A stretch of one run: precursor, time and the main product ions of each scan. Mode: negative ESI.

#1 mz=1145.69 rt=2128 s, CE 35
peakList = {820.28: 56, 835.09: 42, 1012.50: 67, 1040.42: 107, 1041.19: 999, 1047.23: 42, 1081.36: 299, 1097.19: 106, 1098.56: 244, 1099.36: 171, 1102.56: 54, 1112.73: 47, 1122.38: 42, 1125.93: 63}

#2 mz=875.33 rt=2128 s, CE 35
peakList = {625.64: 39, 668.18: 92, 710.00: 263, 727.82: 999, 828.18: 95, 828.80: 763}

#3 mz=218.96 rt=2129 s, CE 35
peakList = {160.86: 999, 161.85: 59, 174.89: 38}

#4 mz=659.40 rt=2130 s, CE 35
peakList = {589.76: 21, 599.27: 999, 600.34: 316, 613.01: 24}

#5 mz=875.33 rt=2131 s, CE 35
peakList = {625.72: 59, 668.20: 89, 710.01: 241, 727.83: 999, 827.37: 25, 828.77: 815}

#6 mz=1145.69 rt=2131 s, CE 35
peakList = {802.04: 129, 871.16: 67, 936.03: 43, 960.89: 83, 1040.59: 96, 1041.36: 999, 1046.59: 95, 1080.37: 62, 1081.46: 105, 1096.99: 92, 1098.89: 513, 1106.24: 43, 1124.34: 101, 1128.55: 121}

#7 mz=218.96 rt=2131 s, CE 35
peakList = {160.84: 999, 161.94: 59, 172.84: 30, 174.97: 37}

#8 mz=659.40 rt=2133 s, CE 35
peakList = {589.99: 24, 599.35: 999, 600.36: 297}

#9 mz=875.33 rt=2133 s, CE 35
peakList = {625.77: 37, 668.16: 83, 709.54: 25, 710.14: 171, 727.79: 999, 828.09: 163, 828.79: 746}

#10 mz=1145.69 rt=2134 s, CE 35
peakList = {698.99: 51, 763.33: 55, 898.54: 63, 1041.13: 999, 1051.47: 62, 1077.33: 51, 1081.34: 137, 1082.42: 83, 1097.61: 136, 1098.29: 120, 1099.03: 448, 1107.42: 71, 1124.64: 132, 1128.37: 52}

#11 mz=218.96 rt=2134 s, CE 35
peakList = {160.90: 999, 162.00: 58, 172.99: 25, 175.01: 29}

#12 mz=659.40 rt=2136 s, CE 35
peakList = {599.36: 999, 600.31: 353, 612.95: 20}
